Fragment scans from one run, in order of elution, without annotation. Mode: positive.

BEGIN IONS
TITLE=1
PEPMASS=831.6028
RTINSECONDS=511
831.599 100
773.593 4
721.487 6
720.476 11
719.474 28
661.467 5
609.342 4
608.357 5
607.349 12
589.331 6
549.343 4
533.269 7
519.371 3
495.216 5
477.225 4
463.308 4
437.212 4
435.210 4
421.145 5
391.278 4
335.223 7
323.080 3
283.085 3
279.155 4
267.092 9
265.078 9
249.077 6
207.149 4
END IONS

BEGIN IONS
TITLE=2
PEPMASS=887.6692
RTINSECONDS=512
887.660 100
885.628 3
857.005 3
839.775 3
777.538 7
776.538 11
775.538 30
719.479 2
685.428 2
665.391 4
664.417 11
663.406 29
646.397 3
645.391 5
608.368 2
607.362 2
589.364 2
553.285 3
552.294 5
551.287 13
534.279 4
533.267 11
491.384 3
477.205 4
421.152 7
391.253 2
226.961 5
END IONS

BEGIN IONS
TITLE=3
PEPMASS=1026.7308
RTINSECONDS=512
1026.726 100
967.716 13
966.697 36
914.613 7
907.666 9
906.677 9
855.585 11
854.576 12
795.562 12
794.555 25
743.453 8
742.450 28
683.442 9
682.424 38
570.306 13
552.307 9
501.318 13
419.197 12
418.184 35
372.192 10
354.174 36
344.191 8
336.167 14
327.176 8
326.178 20
308.163 21
298.184 11
280.169 12
END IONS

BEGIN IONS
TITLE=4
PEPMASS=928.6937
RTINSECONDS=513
928.691 100
926.672 26
872.645 27
871.631 50
869.668 24
868.661 30
866.663 10
816.565 10
811.609 19
759.501 16
757.547 24
756.535 22
699.482 23
647.376 11
644.417 20
587.362 19
475.232 13
362.165 30
324.113 11
323.118 77
316.156 11
305.103 23
288.157 9
287.092 17
277.110 22
259.101 35
241.090 23
213.098 9
END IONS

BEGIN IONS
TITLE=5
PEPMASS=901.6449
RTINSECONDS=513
901.639 100
899.658 18
846.628 7
835.642 6
834.619 5
833.619 15
832.599 20
831.592 16
830.743 5
762.891 7
736.805 5
628.861 7
591.404 4
430.909 7
226.955 10
END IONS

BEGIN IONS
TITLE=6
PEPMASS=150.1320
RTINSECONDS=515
150.130 100
136.108 6
135.106 49
134.097 10
120.082 1
END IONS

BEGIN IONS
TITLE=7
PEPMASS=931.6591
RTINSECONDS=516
931.652 95
929.692 41
928.692 50
873.648 16
872.634 21
871.621 50
868.668 18
817.568 12
816.563 13
811.607 11
759.498 17
757.536 11
756.533 14
700.485 16
699.477 31
647.372 12
644.414 11
587.365 31
362.173 13
324.117 21
323.115 100
316.155 12
306.105 11
305.105 49
287.097 12
277.108 38
260.101 16
259.099 26
END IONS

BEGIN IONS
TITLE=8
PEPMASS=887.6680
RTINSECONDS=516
887.661 100
885.637 2
831.602 2
777.529 6
776.537 20
775.537 26
718.968 1
701.422 2
665.408 3
664.408 9
663.408 24
646.410 3
645.386 4
608.360 2
589.330 3
552.286 6
551.286 10
534.274 2
533.282 2
477.215 2
440.158 2
439.163 4
422.144 1
421.157 4
362.931 1
344.876 2
226.949 4
200.956 2
END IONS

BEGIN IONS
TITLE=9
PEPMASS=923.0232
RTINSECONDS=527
923.017 63
847.551 7
805.967 8
790.994 14
789.990 100
765.305 7
678.961 15
677.981 62
675.974 18
657.972 14
566.956 6
565.967 38
545.958 13
543.967 7
525.955 7
454.929 9
453.951 12
433.945 16
431.944 9
341.937 17
330.961 9
321.928 29
319.942 11
299.940 10
238.977 6
229.924 10
154.996 10
153.990 9
END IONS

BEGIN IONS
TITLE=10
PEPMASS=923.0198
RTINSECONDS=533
923.013 100
921.409 7
790.989 14
789.988 68
769.975 8
678.975 12
677.980 67
657.968 12
655.967 7
635.975 7
566.959 6
565.963 33
563.965 13
545.950 9
543.973 6
513.342 6
474.935 8
454.940 10
453.954 17
433.935 24
432.926 7
411.941 7
342.918 6
341.938 6
321.931 34
319.936 10
309.971 7
245.936 6
END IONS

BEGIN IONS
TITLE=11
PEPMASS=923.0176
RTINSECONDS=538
923.010 100
790.994 15
789.988 91
678.965 14
677.978 94
675.977 19
657.972 9
580.989 7
566.946 11
565.962 44
563.970 15
545.955 17
543.951 14
523.949 8
462.980 7
454.930 16
453.950 36
451.962 8
434.929 7
433.942 36
342.912 18
339.934 9
330.953 7
321.933 27
319.930 19
301.921 8
299.929 10
250.915 8
END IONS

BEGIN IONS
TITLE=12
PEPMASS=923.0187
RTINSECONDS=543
923.016 99
790.994 7
789.988 100
769.985 9
678.967 11
677.978 63
657.971 12
635.969 7
566.947 10
565.965 34
545.962 11
543.969 12
454.942 8
453.949 16
452.933 7
451.954 9
433.937 25
431.952 7
411.950 7
342.925 13
329.983 6
321.932 18
320.923 6
319.935 8
250.921 9
247.929 8
236.965 7
175.983 6
END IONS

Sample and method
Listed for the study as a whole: unidentified soil organisms, unidentified plant colonizing microorganisms
Instrument: micrOTOF-Q II
Preparation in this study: Swabs soaked in ethyl acetate used to sample plant surfaces and soil; extracts analysed by LC-MS on a micrOTOF-Q II.
Material: leaf swab
Extract: ethyl acetate
Data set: Tomato Plant 3D Swabs with controls
